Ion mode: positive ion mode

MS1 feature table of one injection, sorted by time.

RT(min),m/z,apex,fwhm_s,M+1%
17.00,613.482,2.1e1,6,-
17.00,611.466,2.1e1,5,-
17.00,173.127,1.7e1,5,-
17.01,212.192,3.9e1,4,-
17.01,209.156,3.6e1,4,-
17.01,390.277,3.2e1,3,-
17.01,649.602,7.1e1,4,-
17.01,655.509,2.8e1,4,-
17.01,571.440,2.7e1,3,-
17.01,585.461,2.2e1,3,-
17.02,671.566,3.9e1,7,-
17.03,621.382,4.3e1,9,-
17.03,643.523,3.6e1,3,-
17.04,530.423,1.4e1,4,-
17.05,413.244,7.7e1,5,-
17.05,605.524,6.4e1,5,-
17.05,652.613,6.1e1,5,-
17.05,635.576,5.7e1,3,-
17.05,540.515,5.4e1,4,-
17.05,600.487,3.6e1,3,-
17.05,535.462,3.4e1,4,-
17.05,601.509,2.5e1,3,-
17.06,664.620,6.7e1,8,-
17.06,591.509,6.6e1,4,-
17.06,623.576,6.4e1,6,-
17.06,595.540,5.7e1,3,-
17.06,549.464,4.2e1,4,-
17.06,560.466,4.1e1,7,-
17.06,651.618,3.7e1,4,-
17.06,573.460,3.3e1,5,-
17.06,508.452,3.0e1,3,-
17.06,561.468,3.0e1,3,-
17.06,559.464,2.4e1,5,-
17.06,689.481,1.7e1,6,-
17.06,103.962,1.3e1,3,-
17.06,226.946,7.6e1,5,-
17.06,630.537,6.7e1,5,-
17.06,704.621,6.7e1,6,-
17.06,551.485,4.7e1,3,-
17.06,617.528,4.5e1,5,-
17.06,691.629,4.5e1,5,-
17.06,696.593,4.0e1,4,-
17.06,563.494,3.9e1,4,-
17.06,790.457,3.1e1,3,-
17.06,728.647,2.8e1,4,-
17.06,391.259,2.6e1,4,-
17.06,509.464,2.3e1,5,-
17.07,579.508,7.4e1,8,-
17.07,789.436,5.1e1,4,-
17.07,567.524,5.0e1,3,-
17.07,563.483,5.0e1,9,-
17.07,511.464,2.3e1,5,-
17.07,507.439,1.9e1,6,-
17.07,557.420,1.8e1,3,-
17.08,646.572,7.8e1,5,-
17.08,628.518,6.1e1,3,-
17.08,609.556,5.9e1,3,-
17.08,655.538,3.6e1,4,-
17.09,265.955,7.9e1,10,-
17.09,548.475,6.4e1,4,-
17.09,560.475,4.9e1,5,-
17.09,665.608,3.8e1,4,-
17.09,368.368,3.4e1,5,-
17.09,215.120,3.2e1,6,-
17.09,508.898,1.7e1,4,-
17.10,649.578,5.7e1,4,-
17.10,158.963,5.3e1,8,-
17.10,619.543,5.3e1,5,-
17.10,577.504,4.7e1,6,-
17.10,510.465,4.6e1,5,-
17.10,583.560,3.8e1,6,-
17.10,611.574,3.6e1,9,-
17.10,498.466,3.1e1,5,-
17.10,558.453,2.9e1,3,-
17.10,1103.641,2.0e1,4,-
17.10,257.126,1.7e1,6,-
17.11,596.553,8.0e1,6,-
17.11,605.531,6.7e1,9,-
17.11,689.599,4.0e1,5,-
17.11,730.645,3.8e1,4,-
17.11,487.328,3.6e1,11,-
17.11,859.518,2.6e1,3,-
17.11,509.444,2.4e1,7,-
17.11,497.448,2.2e1,13,-
17.12,526.497,5.2e1,5,-
17.12,572.472,4.2e1,9,-
17.12,523.460,2.7e1,6,-
17.12,756.667,2.6e1,7,-
17.12,801.477,2.4e1,4,-
17.12,480.429,2.2e1,6,-
17.12,707.437,1.8e1,5,-
17.12,676.608,7.8e1,7,-
17.12,273.155,4.9e1,8,-
17.12,521.453,2.4e1,4,-
17.13,630.545,8.2e1,4,-
17.13,588.507,6.9e1,8,-
17.13,536.477,6.6e1,11,-
17.13,589.503,5.0e1,10,-
17.13,708.658,4.1e1,5,-
17.13,542.514,2.8e1,4,-
